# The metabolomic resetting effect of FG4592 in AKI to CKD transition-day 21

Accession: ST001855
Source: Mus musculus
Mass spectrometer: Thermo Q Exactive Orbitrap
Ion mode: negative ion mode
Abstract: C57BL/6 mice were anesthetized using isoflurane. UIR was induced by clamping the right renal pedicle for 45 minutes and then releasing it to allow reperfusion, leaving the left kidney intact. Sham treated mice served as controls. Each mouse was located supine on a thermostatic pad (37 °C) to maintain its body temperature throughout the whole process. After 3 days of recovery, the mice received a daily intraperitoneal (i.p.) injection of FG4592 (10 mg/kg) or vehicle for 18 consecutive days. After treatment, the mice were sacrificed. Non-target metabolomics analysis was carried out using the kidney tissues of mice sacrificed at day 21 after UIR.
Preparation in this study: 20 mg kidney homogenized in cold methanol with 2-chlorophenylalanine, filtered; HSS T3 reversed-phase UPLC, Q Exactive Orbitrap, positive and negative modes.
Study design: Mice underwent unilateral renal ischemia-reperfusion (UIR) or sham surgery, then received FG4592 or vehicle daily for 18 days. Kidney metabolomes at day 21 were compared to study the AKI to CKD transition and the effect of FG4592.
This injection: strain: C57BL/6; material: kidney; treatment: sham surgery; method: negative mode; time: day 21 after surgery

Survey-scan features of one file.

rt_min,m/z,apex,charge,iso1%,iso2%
1.72,163.014,5.1e4,-,-,-
1.72,118.040,3.8e4,-,-,-
1.72,123.019,3.4e4,-,-,-
1.75,236.995,7.9e5,-,-,-
1.75,127.039,4.7e5,-,-,-
1.75,126.016,3.0e5,-,-,-
1.75,213.017,2.1e5,-,-,-
1.75,266.054,2.0e5,-,-,-
1.75,124.009,1.8e5,-,-,-
1.75,205.035,1.1e5,-,-,-
1.77,200.092,6.6e5,-,-,-
1.77,193.071,4.2e5,-,-,-
1.77,172.060,1.8e5,-,-,-
1.77,305.136,1.8e5,-,-,-
1.77,173.002,1.0e5,-,-,-
1.77,216.013,3.9e4,-,-,-
1.80,129.018,8.9e5,-,-,-
1.80,219.014,5.4e5,-,-,-
1.80,232.049,4.9e5,-,-,-
1.80,132.980,4.5e5,-,-,-
1.80,193.035,4.0e5,-,-,-
1.80,618.239,3.4e5,-,-,-
1.80,111.007,2.9e5,-,-,-
1.80,191.019,2.9e5,-,-,-
1.80,112.986,2.8e5,-,-,-
1.80,159.065,2.5e5,-,-,-
1.80,183.006,2.4e5,-,-,-
1.80,287.090,2.0e5,-,-,-
1.80,145.013,1.2e5,-,-,-
1.80,217.119,9.6e4,-,-,-
1.80,199.108,9.3e4,-,-,-
1.80,85.028,7.7e4,-,-,-
1.80,175.024,6.6e4,-,-,-
1.80,345.215,5.8e4,-,-,-
1.80,299.137,4.4e4,-,-,-
1.82,212.092,8.7e5,-,-,-
1.82,160.060,7.5e5,-,-,-
1.82,245.114,7.0e5,-,-,-
1.82,202.071,6.8e5,-,-,-
1.82,249.091,6.8e5,-,-,-
1.82,171.076,6.6e5,-,-,-
1.82,140.070,5.4e5,-,-,-
1.82,182.048,4.1e5,-,-,-
1.82,183.040,3.8e5,-,-,-
1.82,320.092,3.2e5,-,-,-
1.82,232.086,3.2e5,-,-,-
1.82,210.982,3.2e5,-,-,-
1.82,251.016,2.8e5,-,-,-
1.82,356.095,2.6e5,-,-,-
1.82,363.072,2.4e5,-,-,-
1.82,186.076,1.6e5,-,-,-
1.82,144.011,1.6e5,-,-,-
1.82,274.094,1.5e5,-,-,-
1.82,261.008,1.3e5,-,-,-
1.82,157.049,7.5e4,-,-,-
1.82,95.024,5.9e4,-,-,-
1.82,127.002,5.2e4,-,-,-
1.82,167.034,4.9e4,-,-,-
1.82,96.008,4.3e4,-,-,-
1.84,414.031,6.8e5,1,21,-
1.84,245.993,4.7e5,-,-,-
1.84,414.044,2.8e5,-,-,-
1.84,460.037,2.4e5,-,-,-
1.84,430.017,1.4e5,-,-,-
1.84,327.218,3.6e4,-,-,-
1.84,166.017,3.6e4,-,-,-
1.87,148.948,3.1e5,-,-,-
1.87,135.893,1.4e5,-,-,-
1.87,132.899,7.1e4,-,-,-
1.87,217.029,5.1e4,-,-,-
1.87,152.001,3.6e4,-,-,-
1.90,136.890,4.4e5,-,-,-
1.90,122.023,4.4e5,-,-,-
1.90,150.946,1.6e5,-,-,-
1.90,146.081,1.6e5,-,-,-
1.90,340.947,7.2e4,1,35,-
1.90,262.930,7.1e4,-,-,-
1.90,137.891,4.7e4,-,-,-
1.90,264.928,4.7e4,-,-,-
1.92,111.019,6.2e5,-,-,-
1.92,227.115,2.1e5,-,-,-
1.92,321.050,1.9e5,-,-,-
1.92,274.963,6.2e4,-,-,-
1.92,98.965,3.2e4,-,-,-
1.95,87.007,4.4e5,-,-,-
1.95,274.042,2.1e5,-,-,-
1.95,158.984,1.3e5,-,-,-
1.95,325.017,7.9e4,-,-,-
1.95,159.076,7.3e4,-,-,-
1.95,256.130,7.0e4,-,-,-
1.95,88.986,5.6e4,-,-,-
1.95,116.985,5.1e4,-,-,-
1.95,164.943,5.0e4,-,-,-
1.97,194.905,7.1e5,-,-,-
1.97,244.964,5.9e5,1,25,26
1.97,239.077,3.9e5,-,-,-
1.97,114.987,3.0e5,-,-,-
1.97,229.048,2.3e5,-,-,-
1.97,102.987,1.7e5,-,-,-
1.97,116.919,1.3e5,-,-,-
